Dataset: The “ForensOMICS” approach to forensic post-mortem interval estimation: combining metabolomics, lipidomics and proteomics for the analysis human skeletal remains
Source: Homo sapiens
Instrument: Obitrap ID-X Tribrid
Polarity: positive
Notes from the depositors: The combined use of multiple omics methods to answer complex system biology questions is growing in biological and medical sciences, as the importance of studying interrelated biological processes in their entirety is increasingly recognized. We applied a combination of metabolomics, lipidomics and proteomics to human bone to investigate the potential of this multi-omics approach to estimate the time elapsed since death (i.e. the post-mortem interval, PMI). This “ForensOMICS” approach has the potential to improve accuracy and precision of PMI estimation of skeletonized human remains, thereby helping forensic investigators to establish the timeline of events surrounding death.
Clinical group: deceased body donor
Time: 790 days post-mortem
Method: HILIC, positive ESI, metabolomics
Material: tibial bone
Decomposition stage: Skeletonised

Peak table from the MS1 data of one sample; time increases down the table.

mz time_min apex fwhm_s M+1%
588.7207 7.30 4.6e4 11 -
658.4758 7.30 4.0e4 6 -
489.8049 7.31 2.1e5 11 -
469.7986 7.31 1.5e5 6 -
468.8145 7.31 7.1e4 5 -
519.7753 7.31 5.2e4 8 -
571.7126 7.31 5.0e4 10 -
487.8095 7.31 4.7e4 25 -
510.8247 7.31 4.5e4 43 -
512.8204 7.32 2.2e5 6 -
611.0507 7.32 9.4e4 4 -
621.7676 7.32 9.1e4 4 -
488.8206 7.32 7.6e4 6 -
496.2500 7.32 7.0e4 5 -
924.1357 7.32 5.9e4 5 -
880.6115 7.32 5.8e4 5 -
800.5576 7.32 5.6e4 6 -
680.6485 7.32 5.1e4 5 -
607.7623 7.32 5.0e4 4 -
438.2447 7.32 4.7e4 2 -
572.9310 7.32 4.4e4 5 -
670.3497 7.32 4.3e4 3 -
452.7872 7.32 4.2e4 5 -
832.5116 7.32 4.0e4 5 -
469.2389 7.32 4.0e4 5 -
173.4616 7.33 1.0e5 3 -
424.2182 7.35 5.6e4 6 -
680.9271 7.35 5.4e4 3 -
595.3070 7.35 4.4e4 4 -
353.1811 7.35 4.2e4 6 -
159.1485 7.35 3.9e4 4 -
173.1026 7.36 1.0e5 17 -
572.2305 7.36 7.0e4 4 -
441.2083 7.38 4.9e4 4 -
366.2018 7.39 7.0e4 6 -
313.1494 7.40 6.4e4 8 -
443.2239 7.40 6.1e4 8 -
258.1439 7.40 5.0e4 5 -
115.0861 7.41 1.1e5 5 -
341.1923 7.41 4.4e4 3 -
567.6937 7.41 4.0e4 3 -
295.1754 7.41 4.0e4 4 -
154.0969 7.42 1.4e5 5 -
570.2864 7.42 5.5e4 6 -
453.2150 7.42 4.2e4 5 -
129.1017 7.44 3.0e5 5 7
385.2440 7.45 9.1e4 5 -
476.2128 7.45 7.2e4 4 -
229.1650 7.45 5.6e4 5 -
717.5204 7.45 4.3e4 9 81
783.5599 7.45 4.1e4 4 -
387.2597 7.47 9.3e4 5 -
270.1915 7.48 7.6e4 5 -
483.2549 7.48 4.9e4 5 -
143.1174 7.49 1.5e5 5 -
582.2899 7.49 6.6e4 5 -
123.0548 7.50 7.7e4 6 -
200.1387 7.52 1.8e5 5 -
141.0653 7.52 1.6e5 6 -
700.5526 7.52 7.5e4 3 -
695.4353 7.52 5.0e4 6 -
371.2033 7.52 4.7e4 5 -
202.1292 7.52 4.3e4 3 -
705.0101 7.53 8.3e4 2 -
567.6942 7.53 6.0e4 6 -
301.8874 7.53 6.0e4 3 -
582.3694 7.53 5.7e4 2 -
491.2233 7.53 4.7e4 5 -
626.3233 7.53 4.6e4 5 -
328.2654 7.53 4.5e4 76 -
534.3850 7.53 4.4e4 4 -
357.1760 7.53 4.3e4 5 -
223.1168 7.53 4.0e4 4 -
583.7424 7.53 3.9e4 5 -
274.1500 7.54 1.5e5 5 -
469.2392 7.54 4.5e4 5 -
863.5339 7.54 4.3e4 24 -
651.9823 7.54 4.2e4 8 -
173.4596 7.55 7.9e4 7 -
373.2440 7.57 4.8e4 6 -
735.2937 7.59 6.5e4 5 34
159.1122 7.59 4.7e4 5 -
173.4617 7.60 4.3e4 3 -
285.1910 7.60 4.1e4 4 -
157.1078 7.61 4.7e4 5 -
173.4600 7.62 1.3e5 5 -
193.0963 7.63 8.4e4 5 -
164.1274 7.63 6.4e4 4 -
363.2130 7.63 4.6e4 3 -
174.0379 7.63 4.2e4 3 -
146.0594 7.64 4.2e4 4 -
140.0812 7.65 5.2e4 6 -
703.3380 7.65 5.1e4 4 -
651.4818 7.65 4.1e4 23 -
145.1329 7.66 8.0e4 5 -
644.4065 7.66 3.9e4 3 -
248.1483 7.67 1.3e5 5 -
336.1906 7.67 6.0e4 5 -
155.0921 7.67 5.3e4 6 -
284.1705 7.68 9.4e4 4 -
296.1230 7.68 7.5e4 5 -
498.2183 7.68 5.1e4 5 -
270.1913 7.68 4.3e4 5 -
335.1314 7.69 2.8e5 5 15
256.1758 7.70 2.5e5 4 15
129.1017 7.70 5.8e4 5 -
367.1607 7.71 2.0e5 5 15
442.2398 7.71 1.3e5 4 -
290.0848 7.71 1.1e5 3 -
173.4624 7.71 1.0e5 3 -
819.5079 7.71 8.0e4 8 -
519.0410 7.71 7.3e4 4 -
563.7355 7.71 6.3e4 4 -
295.1390 7.71 6.1e4 4 -
268.1030 7.71 5.8e4 5 -
464.2980 7.71 5.4e4 15 -
329.2284 7.71 5.4e4 3 -
437.2347 7.71 4.8e4 8 -
494.3175 7.71 4.4e4 7 -
467.8014 7.71 4.0e4 10 -
902.6251 7.71 3.9e4 20 -
595.3066 7.72 1.3e5 4 -
315.2128 7.72 5.6e4 5 -
572.2306 7.73 2.1e5 5 23
603.1602 7.73 6.4e4 4 -
594.2127 7.73 5.6e4 5 -
596.3062 7.75 4.5e4 7 -
210.1230 7.76 1.1e5 5 -
297.1911 7.78 1.3e5 6 -
328.1605 7.78 6.2e4 5 -
444.2805 7.78 5.3e4 4 -
540.2760 7.78 4.7e4 7 -
285.1911 7.81 5.1e4 4 -
131.1173 7.82 1.2e5 5 -
721.5044 7.82 5.9e4 35 -
103.0861 7.82 5.0e4 7 -
636.4445 7.82 4.2e4 3 -
430.2644 7.83 7.4e4 5 -
288.1906 7.84 1.1e5 5 -
383.1919 7.85 6.5e4 6 -
611.3128 7.85 5.5e4 6 -
470.8103 7.86 1.3e5 5 -
453.7838 7.86 8.9e4 5 -
489.8052 7.86 6.4e4 5 -
512.8204 7.86 6.3e4 6 -
258.1802 7.87 7.8e4 6 -
708.5092 7.87 5.6e4 33 -
345.1871 7.87 5.2e4 5 -
488.8209 7.87 4.1e4 4 -
141.9579 7.88 9.3e4 3 -
230.1603 7.88 8.5e4 4 -
182.9844 7.88 4.7e4 4 -
240.1334 7.89 9.7e4 4 -
300.1543 7.89 6.0e4 6 -
246.1439 7.89 4.3e4 4 -
313.1496 7.90 1.5e5 6 19
484.2391 7.91 5.7e4 6 32
200.1387 7.92 8.2e4 4 -
290.0014 7.92 4.1e4 6 -
338.0492 7.93 1.9e5 4 -
711.0680 7.93 1.7e5 4 -
340.0465 7.93 1.5e5 4 -
715.0620 7.93 1.4e5 4 -
717.0591 7.93 1.1e5 3 -
283.0490 7.93 1.0e5 5 -
446.0529 7.93 7.9e4 4 -
342.0436 7.93 7.5e4 4 -
499.0559 7.93 7.5e4 3 -
448.0500 7.93 7.3e4 3 -
147.0759 7.93 7.1e4 4 -
177.0428 7.93 5.3e4 5 -
343.0050 7.93 4.9e4 5 -
553.0572 7.93 4.6e4 3 -
497.0590 7.93 4.5e4 4 -
501.0530 7.93 4.3e4 3 -
345.0020 7.93 4.2e4 5 -
713.0650 7.94 1.7e5 4 -
285.0461 7.94 1.6e5 4 -
173.4605 7.94 1.2e5 3 -
336.0522 7.94 9.2e4 4 -
709.0711 7.94 8.6e4 4 -
444.0559 7.94 7.1e4 4 -
393.0499 7.94 6.3e4 3 -
554.0560 7.94 5.4e4 4 -
391.0530 7.94 5.3e4 4 -
174.9561 7.94 4.6e4 6 -
552.0586 7.94 4.1e4 3 -
287.0431 7.95 9.0e4 4 -
287.1340 7.95 4.3e4 5 -
179.0399 7.95 4.2e4 5 -
237.1225 7.96 4.7e4 6 -
150.1119 7.97 1.5e5 5 -
157.1078 8.01 1.5e5 4 -
229.1538 8.01 1.4e5 5 18
328.2318 8.01 1.3e5 8 -
372.2587 8.01 1.2e5 8 22
416.2846 8.01 1.2e5 8 -
228.1698 8.01 1.0e5 3 -
567.0253 8.01 9.5e4 5 -
460.3105 8.01 9.4e4 8 38
